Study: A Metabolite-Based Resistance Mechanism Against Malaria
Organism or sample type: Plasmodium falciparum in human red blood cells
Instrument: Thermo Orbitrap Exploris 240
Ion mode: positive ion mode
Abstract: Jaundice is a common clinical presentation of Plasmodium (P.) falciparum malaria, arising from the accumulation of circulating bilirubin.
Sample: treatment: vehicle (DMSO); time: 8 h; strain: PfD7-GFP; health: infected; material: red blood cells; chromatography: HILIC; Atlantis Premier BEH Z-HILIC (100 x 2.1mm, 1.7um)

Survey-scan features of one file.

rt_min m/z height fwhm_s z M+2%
7.71 87.044 3.2e5 5 - -
7.71 210.882 3.0e5 10 - -
7.71 378.804 2.6e5 12 1 8
7.71 837.594 2.0e5 15 1 44
7.71 299.100 1.5e5 5 - -
7.71 337.056 1.3e5 5 - -
7.71 76.039 1.2e5 118 - -
7.71 214.084 1.2e5 5 - -
7.71 60.526 1.1e5 9 - -
7.71 740.348 1.1e5 5 - -
7.71 375.011 1.1e5 4 - -
7.71 182.057 9.0e4 6 - -
7.71 69.633 8.8e4 10 - -
7.71 448.740 7.4e4 18 - -
7.71 72.712 7.2e4 11 - -
7.71 753.632 6.4e4 7 - -
7.73 714.649 3.1e5 13 1 24
7.73 60.304 2.7e5 10 - -
7.73 798.610 2.3e5 13 1 26
7.73 126.921 1.4e5 12 - -
7.73 280.818 1.3e5 30 - -
7.73 282.816 7.8e4 30 - -
7.73 292.836 7.6e4 10 - -
7.75 116.070 2.9e5 8 - -
7.75 836.594 1.0e5 11 - -
7.75 166.950 9.9e4 14 - -
7.75 881.574 9.6e4 12 - -
7.76 882.571 1.2e5 15 - -
7.76 132.115 6.9e4 4 - -
7.81 397.813 6.0e4 13 - -
7.82 694.679 1.0e5 7 - -
7.84 277.104 3.8e5 18 - -
7.84 442.795 2.2e5 30 1 36
7.84 526.756 2.0e5 17 1 42
7.84 610.718 1.3e5 8 - -
7.84 612.716 6.9e4 8 - -
7.84 354.816 6.6e4 34 - -
7.85 274.873 4.1e5 36 1 22
7.85 116.070 3.9e5 9 - -
7.85 233.078 3.2e5 21 - -
7.85 204.226 2.3e5 29 - -
7.85 358.834 2.0e5 32 - -
7.85 232.810 9.5e4 8 - -
7.85 156.042 8.7e4 19 - -
7.85 129.138 6.1e4 29 - -
7.87 166.086 1.0e5 50 - -
7.88 200.068 1.7e5 8 - -
7.90 368.219 1.2e5 29 - -
7.90 270.855 6.6e4 40 - -
7.92 189.052 1.1e5 28 - -
7.92 182.057 8.8e4 12 - -
7.92 256.081 7.3e4 9 - -
7.93 264.844 8.7e4 20 - -
7.93 426.821 7.1e4 13 - -
7.95 510.783 6.3e4 14 - -
7.96 116.070 3.7e5 8 - -
7.96 88.075 2.2e5 41 1 -
7.96 342.860 6.1e4 18 - -
7.98 147.168 9.9e4 29 - -
7.99 139.123 2.1e5 41 - -
7.99 69.045 5.9e4 33 - -
8.01 114.066 2.6e5 78 1 -
8.02 230.079 1.6e5 6 1 8
8.02 616.175 1.4e5 31 - -
8.04 118.086 5.5e5 35 - -
8.04 258.899 1.1e5 22 - -
8.07 494.810 1.0e5 4 - -
8.09 194.854 7.3e4 11 - -
8.10 113.107 3.4e5 22 - -
8.12 100.112 1.3e5 32 - -
8.12 117.138 8.4e4 27 - -
8.13 130.159 2.6e5 32 - -
8.15 116.070 3.3e5 16 - -
8.15 72.081 2.7e5 34 - -
8.15 293.063 1.8e5 6 1 -
8.15 90.091 9.3e4 38 - -
8.16 260.106 7.1e4 10 - -
8.16 104.107 5.9e4 32 - -
8.18 263.082 1.9e5 10 1 -
8.22 143.154 9.0e4 31 - -
8.22 300.201 8.3e4 31 - -
8.24 184.985 3.4e5 28 1 36
8.24 185.983 1.4e5 28 - -
8.24 184.181 1.4e5 31 1 -
8.24 256.175 7.2e4 31 - -
8.27 194.117 4.0e5 8 - -
8.27 113.107 3.4e5 18 - -
8.27 75.100 3.4e5 31 - -
8.27 115.123 3.1e5 30 1 -
8.27 182.165 1.2e5 30 - -
8.27 157.133 6.8e4 30 - -
8.27 97.076 6.4e4 32 - -
8.27 240.180 6.2e4 20 - -
8.29 440.250 2.4e5 20 1 -
8.29 195.123 2.0e5 32 - -
8.29 239.149 1.8e5 30 - -
8.29 375.321 1.3e5 3 - -
8.29 96.922 1.3e5 4 - -
8.29 310.139 1.2e5 10 1 -
8.29 168.069 9.5e4 17 - -
8.29 114.091 9.2e4 32 - -
8.29 217.104 7.1e4 15 - -
8.29 80.948 6.3e4 4 - -
8.29 261.131 6.3e4 10 - -
8.29 228.195 6.2e4 28 - -
8.29 188.128 6.1e4 26 - -
8.29 74.098 6.0e4 7 - -
8.30 261.144 3.6e5 12 - -
8.30 193.118 3.0e5 6 1 -
8.30 733.995 1.3e5 6 - -
8.30 731.998 1.2e5 5 - -
8.30 735.992 1.2e5 5 - -
8.30 160.097 1.1e5 6 - -
8.30 262.128 9.8e4 5 - -
8.30 737.989 7.4e4 5 - -
8.30 170.117 6.9e4 8 - -
8.30 189.123 6.5e4 5 - -
8.30 730.001 6.1e4 6 - -
8.35 285.047 3.9e5 6 - -
8.35 338.050 2.5e5 6 - -
8.35 283.050 2.3e5 6 - -
8.35 287.044 2.3e5 6 - -
8.35 179.040 2.0e5 6 - -
8.35 707.075 1.8e5 6 1 -
8.35 552.059 1.3e5 6 - -
8.35 336.053 1.3e5 6 - -
8.35 553.058 1.2e5 6 - -
8.35 554.056 1.1e5 6 1 34
8.35 551.061 9.1e4 6 - -
8.35 342.044 8.5e4 6 - -
8.35 289.041 8.4e4 6 - -
8.35 79.230 7.5e4 4 - -
8.35 181.037 6.6e4 6 - -
8.35 71.037 6.1e4 6 - -
8.36 177.043 2.1e5 6 - -
8.36 340.047 2.0e5 6 - -
8.36 721.054 9.4e4 6 - -
8.36 79.008 6.0e4 4 - -
8.38 64.016 2.7e5 3 - -
8.39 720.018 2.1e5 4 - -
8.39 722.015 1.1e5 4 - -
8.39 290.002 1.1e5 4 - -
8.39 714.028 1.0e5 4 - -
8.39 291.999 7.0e4 4 - -
8.39 93.019 6.9e4 4 - -
8.39 288.005 6.7e4 4 - -
8.41 718.021 2.6e5 4 - -
8.41 716.024 2.3e5 4 - -
8.41 720.979 1.3e5 4 - -
8.41 343.005 8.3e4 4 - -
8.41 345.002 6.7e4 4 - -
8.42 138.906 3.3e5 3 - -
8.44 256.820 5.4e5 4 - -
8.44 372.737 4.4e5 4 - -
8.44 490.651 4.2e5 4 - -
8.44 434.690 4.0e5 4 - -
8.44 254.823 3.9e5 4 - -
8.44 374.734 3.4e5 4 - -
8.44 200.859 3.4e5 4 - -
8.44 318.773 3.3e5 4 - -
8.44 488.654 3.3e5 4 - -
8.44 428.699 3.0e5 4 - -
8.44 140.903 2.9e5 5 - -
8.44 258.817 2.6e5 4 - -
8.44 762.619 2.1e5 3 - -
8.44 370.740 2.1e5 4 - -
8.44 757.664 2.0e5 3 - -
8.44 759.661 1.9e5 3 - -
8.44 769.572 1.7e5 3 - -
8.44 764.616 1.7e5 3 - -
8.44 376.731 1.5e5 3 - -
8.44 436.687 1.5e5 4 - -
8.46 390.798 5.5e5 4 - -
8.46 440.725 4.2e5 4 - -
8.46 450.753 4.0e5 3 - -
8.46 326.805 4.0e5 4 - -
8.46 382.766 3.9e5 4 - -
8.46 518.741 3.5e5 4 - -
8.46 442.722 3.3e5 4 - -
8.46 394.792 3.3e5 5 - -
8.46 452.750 2.9e5 3 - -
8.46 448.757 2.7e5 3 - -
8.46 384.763 2.6e5 4 - -
8.46 380.769 2.4e5 4 - -
8.46 121.974 1.6e5 8 - -
8.46 273.167 7.9e4 5 - -
8.46 331.209 6.8e4 19 - -
8.46 349.183 6.0e4 14 - -
8.47 460.782 5.0e5 4 - -
8.47 458.785 4.6e5 4 - -
8.47 526.772 4.2e5 4 - -
8.47 596.757 3.5e5 5 - -
8.47 594.760 3.4e5 4 - -
8.47 404.821 3.1e5 5 - -
8.47 586.728 2.9e5 4 - -
8.47 664.744 2.8e5 4 - -
8.47 210.888 2.6e5 5 - -
8.47 662.747 2.5e5 4 - -
8.47 336.834 2.5e5 5 - -
8.47 462.779 2.5e5 4 - -
8.47 264.852 2.3e5 5 - -
8.47 530.766 2.3e5 4 - -
8.47 266.849 2.2e5 5 - -
8.47 654.715 2.1e5 4 - -
8.47 516.744 2.0e5 4 - -
8.47 598.754 2.0e5 3 - -
8.47 656.712 2.0e5 4 - -
8.47 732.731 1.9e5 4 - -
8.47 730.734 1.8e5 4 - -
8.47 666.741 1.6e5 5 - -
8.47 588.725 1.6e5 4 - -
8.47 584.731 1.5e5 4 - -
8.47 646.683 1.2e5 4 - -
8.47 724.700 1.1e5 3 - -
8.47 278.875 1.1e5 6 - -
8.47 574.702 9.4e4 4 - -
8.47 140.068 8.9e4 4 - -
8.47 268.846 8.8e4 4 - -
8.47 65.013 7.6e4 8 - -
8.49 604.788 4.7e5 5 - -
8.49 606.785 4.6e5 5 - -
8.49 674.773 3.8e5 5 - -
8.49 672.776 3.7e5 5 - -
8.49 105.042 3.1e5 10 - -
8.49 740.763 2.8e5 5 - -
8.49 742.760 2.7e5 5 - -
8.49 472.808 2.3e5 5 - -
8.49 150.932 2.2e5 7 - -
8.49 346.862 2.2e5 6 - -
8.49 810.747 2.1e5 5 - -
8.49 540.795 2.0e5 5 - -
8.49 608.782 1.9e5 4 - -
8.49 414.850 1.8e5 6 - -
8.49 482.836 1.7e5 5 - -
8.49 676.770 1.4e5 4 - -
8.49 80.946 1.3e5 4 - -
8.49 550.824 1.2e5 6 - -
8.49 800.718 1.2e5 4 - -
8.49 798.722 1.1e5 4 - -
8.49 744.757 1.0e5 3 - -
8.49 876.737 9.5e4 4 - -
8.49 734.729 9.2e4 4 - -
8.49 878.734 8.8e4 4 - -
8.49 812.744 7.2e4 6 - -
8.49 220.924 6.1e4 6 - -
8.50 750.792 4.3e5 6 1 67
8.50 818.779 3.0e5 5 1 68
8.50 886.766 1.5e5 6 - -
8.50 808.750 1.3e5 6 - -
8.50 135.003 1.3e5 8 - -
8.50 618.811 1.1e5 4 - -
8.50 888.763 8.3e4 6 - -
8.50 686.799 7.2e4 5 - -
8.50 61.874 7.1e4 6 - -
8.52 828.808 4.4e5 8 1 39
8.52 896.795 2.0e5 7 - -
8.52 270.977 1.2e5 6 - -
8.52 64.017 1.1e5 8 - -
8.52 765.835 7.1e4 7 1 -
8.52 731.841 6.8e4 6 - -
8.52 267.978 6.4e4 5 - -
8.52 823.793 6.0e4 6 1 -
8.53 132.003 1.7e5 8 - -
8.53 862.802 1.2e5 7 1 -
8.53 62.988 9.7e4 7 - -
8.53 857.787 9.1e4 5 1 -
8.53 804.843 7.8e4 6 - -
8.53 795.813 7.7e4 5 - -
8.55 838.836 4.4e5 7 - -
8.55 867.816 1.0e5 6 1 -
8.55 90.979 8.8e4 6 - -
8.55 126.055 7.9e4 66 - -
8.55 81.031 7.5e4 10 - -
8.55 794.815 7.5e4 5 - -
8.56 226.963 7.7e4 8 - -
8.56 146.081 7.2e4 59 - -
8.56 166.086 6.2e4 8 - -
8.58 305.156 1.1e5 17 - -
8.58 872.830 6.6e4 7 - -
8.59 320.132 1.2e5 6 - -
8.59 429.318 6.1e4 14 - -
8.61 261.130 3.1e5 17 1 -
8.61 417.879 8.1e4 13 - -
8.61 553.853 5.9e4 9 - -
8.62 217.104 3.3e5 16 1 -
8.62 173.078 1.8e5 15 - -
8.62 250.041 1.8e5 7 - -
8.62 215.125 6.8e4 11 - -
8.64 116.070 2.7e5 29 - -
8.64 144.102 2.3e5 6 1 -
8.64 252.038 6.5e4 7 - -
8.64 299.182 6.2e4 24 - -
8.66 194.117 3.4e5 49 - -
8.66 446.887 9.7e4 13 - -
8.66 320.863 7.9e4 8 - -
8.66 436.858 6.9e4 10 - -
8.66 514.874 6.7e4 12 - -
8.66 252.876 6.4e4 13 - -
8.66 388.851 6.2e4 8 - -
8.67 378.900 1.1e5 13 - -
8.67 349.891 1.0e5 18 - -
8.67 232.896 9.5e4 17 - -
8.67 117.138 8.1e4 58 - -
8.67 310.912 7.3e4 18 - -
8.69 242.925 2.3e5 20 - -
8.69 79.021 1.5e5 38 - -
8.69 306.894 7.5e4 19 - -
8.69 368.871 5.8e4 11 - -
8.70 83.060 1.6e5 31 - -
8.70 284.814 1.1e5 12 1 -
8.70 352.801 6.2e4 9 - -
8.72 171.149 2.0e5 54 - -
8.72 162.907 1.0e5 20 - -
8.72 143.154 9.6e4 61 - -
8.72 184.889 6.5e4 16 - -
8.73 130.159 2.6e5 51 - -
8.73 305.148 2.2e5 11 1 39
8.73 283.126 8.3e4 6 - -
8.75 139.123 2.2e5 33 - -
8.75 90.091 8.6e4 64 - -
8.78 166.086 8.3e4 22 - -
8.81 187.107 3.9e5 6 1 -
8.82 245.106 2.8e5 10 1 5
8.82 274.085 1.4e5 10 - -
8.84 186.981 1.4e5 19 - -
8.86 230.095 9.0e4 8 1 -
8.87 184.985 3.7e5 17 - -
8.87 267.088 5.9e4 6 - -
8.89 253.121 6.0e4 11 - -
8.90 278.123 1.2e5 13 1 -
8.90 86.060 8.9e4 12 - -
8.92 176.029 1.9e5 11 1 -
8.95 247.128 9.3e4 6 - -
8.96 406.131 1.8e5 8 1 -
8.98 176.040 5.0e5 7 - -
8.98 422.105 8.7e4 8 - -
8.98 384.149 8.6e4 9 1 -
8.99 247.140 1.5e5 10 1 -
8.99 129.102 1.1e5 59 - -
9.01 133.073 4.0e5 10 1 -
9.01 134.018 5.9e4 7 - -
9.03 416.197 5.0e5 6 1 -
9.03 114.066 3.9e5 5 - -
9.03 616.175 1.4e5 61 - -
9.03 329.091 1.1e5 8 - -
9.03 547.266 1.0e5 6 - -
9.03 166.086 8.7e4 39 - -
9.03 256.175 7.5e4 57 - -
9.03 323.083 6.9e4 7 - -
9.03 277.104 6.1e4 39 - -
9.03 569.248 6.1e4 6 - -
9.04 176.040 5.5e5 6 1 -
9.04 136.048 3.8e5 11 1 -
9.04 307.110 3.0e5 8 1 -
9.04 438.179 2.5e5 7 1 -
9.04 192.014 2.0e5 11 - -
9.04 152.022 1.4e5 10 - -
9.04 244.028 1.0e5 13 - -
9.04 162.112 8.0e4 37 - -
9.04 312.015 7.2e4 14 - -
9.04 295.128 6.5e4 6 - -
9.04 249.155 6.3e4 9 - -
9.04 264.143 6.0e4 7 - -
9.04 460.161 5.9e4 7 - -
9.06 509.247 1.4e5 8 1 -
9.06 378.177 8.3e4 8 - -
9.06 356.196 6.1e4 7 - -
9.07 247.108 2.1e5 11 1 -
9.07 94.062 1.5e5 11 - -
9.07 134.019 8.8e4 5 - -
9.07 400.159 6.2e4 6 - -
9.09 263.082 2.8e5 11 1 7
9.10 116.070 2.2e5 19 - -
9.10 368.219 6.7e4 13 1 -
9.13 114.066 4.1e5 19 - -
9.13 317.145 7.8e4 6 - -
9.16 122.081 2.1e5 9 - -
9.18 164.029 2.7e5 12 1 -
9.18 180.003 1.3e5 12 - -
9.18 169.985 6.5e4 9 - -
9.19 126.022 1.3e5 8 - -
9.21 74.060 2.2e5 17 - -
9.21 124.079 2.1e5 10 - -
9.23 102.055 1.1e5 10 - -
9.23 217.129 9.5e4 12 - -
9.23 162.907 7.4e4 11 - -
9.24 129.066 3.1e5 9 1 -
9.26 217.118 2.7e5 13 1 -
9.27 102.127 1.7e5 46 - -
9.27 303.883 7.9e4 7 - -
9.36 118.086 3.4e5 12 - -
9.36 115.123 3.3e5 23 - -
9.38 113.107 3.5e5 21 - -
9.41 184.180 1.9e5 60 - -
9.41 385.128 8.8e4 9 1 -
9.43 182.165 1.4e5 61 - -
9.46 115.123 3.3e5 7 - -
9.46 194.117 2.6e5 12 - -
9.46 114.091 1.1e5 59 - -
9.47 113.107 3.4e5 8 - -
